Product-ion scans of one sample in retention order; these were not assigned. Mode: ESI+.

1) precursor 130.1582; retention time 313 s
74.0966 (19.5), 84.9595 (5.1), 86.0966 (6.0), 130.1594 (100.0)

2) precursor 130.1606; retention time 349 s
74.0964 (22.2), 130.1593 (100.0)

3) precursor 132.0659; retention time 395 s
74.0964 (20.3), 130.1593 (100.0)

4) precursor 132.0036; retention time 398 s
74.0967 (16.5), 130.1591 (100.0)

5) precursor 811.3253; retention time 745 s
409.1627 (100.0), 410.1655 (29.5), 411.1683 (3.4), 425.1360 (70.9), 426.1400 (20.5), 427.1363 (7.3), 427.2325 (3.5)

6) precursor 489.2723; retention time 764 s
81.0697 (4.6), 120.0576 (100.0), 121.0615 (6.9), 122.0548 (22.5), 123.1174 (11.2), 146.0737 (3.8), 202.1358 (3.3), 489.2722 (10.1)

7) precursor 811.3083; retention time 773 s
409.1624 (15.2), 410.1661 (4.2), 425.1366 (100.0), 426.1403 (26.0), 427.1370 (8.9)

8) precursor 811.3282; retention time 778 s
409.1626 (100.0), 410.1659 (24.0), 411.1674 (3.3), 425.1366 (92.1), 426.1401 (22.7), 427.1370 (8.0)

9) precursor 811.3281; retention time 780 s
409.1621 (67.4), 410.1651 (18.8), 425.1360 (100.0), 426.1389 (27.8), 427.1367 (7.7)

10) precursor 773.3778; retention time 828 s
71.0488 (6.9), 83.0493 (6.5), 119.0488 (7.5), 175.0156 (79.7), 176.0191 (4.4), 267.1232 (4.1), 331.1309 (86.5), 332.1346 (13.9), 387.1935 (100.0), 388.1972 (18.4)

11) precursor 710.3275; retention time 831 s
81.0698 (4.2), 123.1168 (7.8), 155.0320 (11.1), 277.1408 (21.1), 324.1417 (100.0), 325.1450 (17.2), 409.1747 (29.1), 410.1781 (6.2)

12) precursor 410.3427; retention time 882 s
91.0545 (4.0), 105.0699 (5.4), 119.0858 (5.6), 143.0860 (3.4), 150.1280 (5.8), 183.1174 (3.7), 196.2065 (5.3), 223.1487 (5.3), 265.1958 (5.5), 410.3422 (100.0)

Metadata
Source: Pseudo-nitzschia multistriata
Acquired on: Bruker Daltonics maXis series
Study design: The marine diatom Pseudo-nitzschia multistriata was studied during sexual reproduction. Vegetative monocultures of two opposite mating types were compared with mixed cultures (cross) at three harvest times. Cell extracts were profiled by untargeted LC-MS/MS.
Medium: artificial sea water
Material: cell pellet endo-metabolites
Dataset: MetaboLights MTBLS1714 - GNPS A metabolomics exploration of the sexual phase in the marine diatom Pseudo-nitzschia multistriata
